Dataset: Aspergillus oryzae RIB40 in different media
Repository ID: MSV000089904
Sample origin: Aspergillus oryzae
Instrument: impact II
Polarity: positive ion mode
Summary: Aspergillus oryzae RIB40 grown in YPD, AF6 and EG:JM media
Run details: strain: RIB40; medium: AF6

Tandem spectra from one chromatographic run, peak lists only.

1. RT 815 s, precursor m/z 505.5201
M/Z,Abundance
239.234,0.09
256.261,0.13
257.264,0.02
266.282,0.70
267.286,0.14
268.298,1.00
269.301,0.19
366.373,0.02
380.389,0.02
394.405,0.03
408.420,0.03
422.437,0.03
502.382,0.02
505.519,0.08

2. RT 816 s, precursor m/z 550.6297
M/Z,Abundance
177.107,0.01
266.282,0.03
268.298,0.05
269.301,0.01
313.179,0.02
504.517,0.02
505.520,0.01
506.531,0.12
507.534,0.05
508.538,0.01
546.375,0.01
546.409,0.03
547.308,0.01
547.382,0.11
548.380,0.04
548.423,0.01
548.580,0.01
550.631,1.00

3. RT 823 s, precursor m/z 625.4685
M/Z,Abundance
133.082,0.03
220.128,0.02
227.196,0.02
318.240,0.08
330.201,0.02
332.219,0.03
334.234,0.04
473.206,0.03
621.421,0.08
622.410,0.08
622.633,0.02
623.381,0.98
623.524,0.09
625.468,1.00

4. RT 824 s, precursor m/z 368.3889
M/Z,Abundance
176.138,0.02
194.112,0.03
236.123,0.02
256.261,0.33
257.265,0.07
280.150,0.04
283.262,0.13
284.264,0.02
313.199,0.03
319.243,0.03
320.255,0.34
321.259,0.06
324.325,0.13
324.364,0.03
325.329,0.03
365.249,0.02
366.260,0.03
368.389,1.00

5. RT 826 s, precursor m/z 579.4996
M/Z,Abundance
153.133,0.01
177.107,0.02
283.260,0.02
534.566,0.02
575.416,0.69
576.419,0.60
577.381,0.11
577.419,0.14
579.499,1.00

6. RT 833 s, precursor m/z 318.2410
M/Z,Abundance
183.171,0.07
210.124,0.16
226.213,0.18
228.229,0.11
255.154,0.08
257.224,0.06
274.063,0.27
276.062,0.15
292.075,0.33
293.077,0.12
294.072,0.14
302.070,0.49
303.072,0.09
304.069,0.23
305.071,0.07
315.177,1.00
316.181,0.19
318.240,0.23

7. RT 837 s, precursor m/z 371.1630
M/Z,Abundance
176.139,0.02
194.111,0.03
215.032,0.02
232.089,0.07
256.262,0.06
283.262,0.42
284.264,0.09
313.198,0.05
321.260,0.03
324.326,0.14
325.328,0.03
368.388,0.17
368.425,1.00
369.262,0.06
369.297,0.25
369.391,0.07
369.429,0.32
371.163,0.18

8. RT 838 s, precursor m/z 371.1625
M/Z,Abundance
176.140,0.02
194.111,0.03
232.089,0.11
255.229,0.03
256.261,0.07
273.129,0.02
283.262,0.46
284.266,0.07
313.197,0.06
324.325,0.21
325.327,0.03
368.389,0.18
368.425,1.00
369.262,0.05
369.297,0.26
369.391,0.08
369.429,0.28
371.162,0.24

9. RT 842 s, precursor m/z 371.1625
M/Z,Abundance
176.138,0.03
194.111,0.03
215.031,0.04
216.919,0.03
232.089,0.18
255.230,0.06
283.261,0.74
284.265,0.14
313.197,0.08
324.325,0.23
325.329,0.06
368.388,0.09
368.425,1.00
369.259,0.04
369.297,0.18
369.392,0.05
369.428,0.31
371.163,0.47

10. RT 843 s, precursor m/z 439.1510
M/Z,Abundance
232.089,0.04
371.163,1.00
372.166,0.19
373.162,0.06
389.174,0.03
437.237,0.20

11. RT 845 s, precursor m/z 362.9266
M/Z,Abundance
116.048,0.23
158.959,0.72
205.036,0.09
215.032,0.10
226.948,1.00
232.089,0.15
244.156,0.10
255.053,0.15
265.049,0.27
267.046,0.11
268.299,0.19
318.241,0.12
320.255,0.36
359.204,0.33
360.207,0.13
360.362,0.22
361.146,0.19
361.218,0.13

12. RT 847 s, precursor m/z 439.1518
M/Z,Abundance
189.995,0.03
232.089,0.07
311.293,0.03
340.320,0.02
371.163,1.00
372.166,0.22
373.161,0.05
389.173,0.02
437.237,0.37

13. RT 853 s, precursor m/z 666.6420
M/Z,Abundance
283.261,0.08
284.265,0.03
311.294,1.00
312.297,0.29
313.300,0.03
318.240,0.04
366.262,0.03
371.163,0.05
439.206,0.03
495.267,0.17
496.270,0.06
551.331,0.09
552.335,0.07
607.394,0.03
608.397,0.03
663.470,0.10
664.471,0.06
666.644,0.21

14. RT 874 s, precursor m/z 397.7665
M/Z,Abundance
113.957,0.25
125.019,0.19
141.963,0.20
204.900,0.28
206.897,1.00
207.989,0.24
208.896,0.64
209.856,0.38
211.852,0.43
213.850,0.43
214.923,0.22
220.946,0.20
227.077,0.22
283.263,0.29
317.142,0.38
336.235,0.21
345.166,0.22
396.146,0.21

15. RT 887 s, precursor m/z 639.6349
M/Z,Abundance
119.030,0.34
133.043,0.79
148.927,0.68
157.136,0.37
178.996,0.52
184.942,0.34
189.956,0.58
259.887,0.36
267.031,0.31
295.279,0.35
311.314,0.91
312.317,0.33
329.321,1.00
363.789,0.35
507.323,0.50
605.430,0.92
606.436,0.48
607.431,0.43

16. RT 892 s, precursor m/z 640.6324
M/Z,Abundance
119.029,0.41
133.045,0.37
157.137,0.26
184.939,0.28
199.973,0.28
213.199,0.26
277.110,0.25
297.784,0.28
304.257,0.27
307.118,0.29
311.313,0.70
312.316,0.44
329.324,1.00
330.325,0.41
453.796,0.25
507.325,0.25
605.428,0.58
606.434,0.33

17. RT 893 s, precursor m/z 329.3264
M/Z,Abundance
141.914,0.13
141.954,0.17
148.927,0.47
149.948,1.00
150.925,0.23
151.945,0.33
153.943,0.34
158.957,0.32
166.937,0.11
174.986,0.11
244.793,0.30
244.826,0.14
246.822,0.29
248.821,0.15
262.837,0.12
270.021,0.18
272.019,0.19
285.280,0.14

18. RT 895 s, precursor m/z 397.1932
M/Z,Abundance
141.954,0.18
192.956,0.24
195.120,0.28
204.901,0.30
206.897,0.50
208.895,0.52
254.095,0.18
310.156,0.55
313.032,0.28
313.169,0.18
317.146,0.27
319.159,1.00
335.191,0.36
337.172,0.23
348.188,0.23
360.187,0.27
393.299,0.22
397.192,0.22

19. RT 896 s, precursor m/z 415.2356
M/Z,Abundance
149.018,0.19
211.140,0.21
225.984,0.20
234.016,0.23
234.965,0.18
262.851,0.16
301.141,0.24
311.161,0.16
329.168,0.17
333.176,0.19
338.191,0.18
343.788,0.17
352.790,0.19
355.105,0.19
373.780,0.19
373.934,0.16
378.196,0.22
413.268,1.00

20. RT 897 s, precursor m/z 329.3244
M/Z,Abundance
139.918,0.56
140.062,0.29
141.916,0.42
143.913,0.40
149.947,0.57
151.945,1.00
153.943,0.43
158.956,0.42
162.828,0.74
164.825,0.28
167.957,0.42
169.956,0.26
202.831,0.37
218.845,0.40
244.792,0.29
262.804,0.28
270.023,0.32
270.278,0.26

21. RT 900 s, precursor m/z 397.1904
M/Z,Abundance
125.946,0.38
149.127,0.31
160.984,0.43
182.000,0.26
188.835,0.24
206.895,0.24
208.895,0.58
223.903,0.23
228.231,0.28
258.860,0.23
266.842,0.21
286.823,0.28
297.117,0.37
313.029,0.36
315.130,0.84
317.147,1.00
319.159,0.27
335.154,0.38

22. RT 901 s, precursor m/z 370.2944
M/Z,Abundance
145.011,0.28
145.911,0.42
156.974,0.33
158.960,0.40
160.929,0.33
161.979,0.30
162.987,0.36
180.006,0.29
181.941,0.31
187.973,0.28
190.975,0.31
194.930,0.28
210.004,0.51
213.920,0.36
227.123,0.35
254.998,0.33
315.759,0.29
368.389,1.00

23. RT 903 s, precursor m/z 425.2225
M/Z,Abundance
169.998,0.24
184.015,0.18
211.142,0.26
246.822,0.19
248.854,0.56
271.855,0.22
273.857,0.22
310.156,1.00
340.199,0.20
341.201,0.28
345.178,0.91
347.193,0.54
365.199,0.20
367.775,0.19
382.166,0.40
383.171,0.21
384.164,0.44
425.223,0.23

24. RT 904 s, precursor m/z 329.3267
M/Z,Abundance
141.954,0.47
148.927,0.84
149.947,1.00
150.925,0.29
151.946,0.85
153.943,0.43
158.957,0.86
244.826,0.54
245.891,0.27
246.822,0.43
248.823,0.32
254.866,0.42
264.833,0.28
266.878,0.32
269.860,0.30
272.019,0.34
282.277,0.24
285.277,0.23

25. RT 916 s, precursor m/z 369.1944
M/Z,Abundance
131.925,0.14
198.028,0.22
202.952,0.14
212.045,0.27
215.973,0.36
226.062,0.26
227.125,1.00
228.128,0.22
240.077,0.23
253.998,0.41
254.093,0.17
281.872,0.13
283.864,0.14
324.895,0.13
326.122,0.16
328.069,0.21
345.073,0.14
355.072,0.20

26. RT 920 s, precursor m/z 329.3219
M/Z,Abundance
145.925,0.46
148.929,0.52
149.948,0.48
150.925,0.44
158.957,0.44
164.871,0.54
166.897,0.58
182.855,0.48
189.861,0.42
207.028,0.48
207.832,0.53
209.869,0.44
214.833,0.45
227.197,0.46
240.827,0.46
243.848,1.00
246.823,0.45
272.018,0.60

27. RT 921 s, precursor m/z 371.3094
M/Z,Abundance
169.998,0.51
184.014,0.37
195.959,0.46
209.115,0.37
215.975,0.96
226.062,0.59
227.124,0.63
241.859,0.37
249.875,0.44
253.996,1.00
255.829,0.49
257.823,0.42
267.266,0.49
275.836,0.63
281.118,0.38
309.207,0.40
334.072,0.49
368.389,0.73

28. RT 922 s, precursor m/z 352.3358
M/Z,Abundance
133.921,0.47
147.938,0.37
148.930,0.38
151.092,0.38
178.863,1.00
179.860,0.43
180.859,0.87
209.126,0.54
209.854,0.39
222.851,0.53
224.850,0.88
227.196,0.90
230.852,0.44
232.768,0.46
234.767,0.59
265.858,0.42
266.842,0.44
286.851,0.39

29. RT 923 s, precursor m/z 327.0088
M/Z,Abundance
148.927,0.19
149.948,0.46
174.988,1.00
176.983,0.22
183.097,0.40
190.974,0.36
242.797,0.30
244.795,0.35
246.822,0.39
260.810,0.25
266.835,0.26
267.266,0.23
267.860,0.21
279.092,0.86
282.275,0.26
283.824,0.54
285.278,0.83
325.290,0.88

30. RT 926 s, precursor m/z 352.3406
M/Z,Abundance
139.089,0.78
139.919,0.73
154.071,0.53
158.924,0.53
161.094,0.50
172.857,0.74
178.862,0.86
179.862,0.53
182.858,0.57
224.851,0.88
227.197,1.00
237.864,0.64
246.832,0.74
258.869,0.73
266.842,0.74
267.845,0.74
280.130,0.89
298.991,0.49
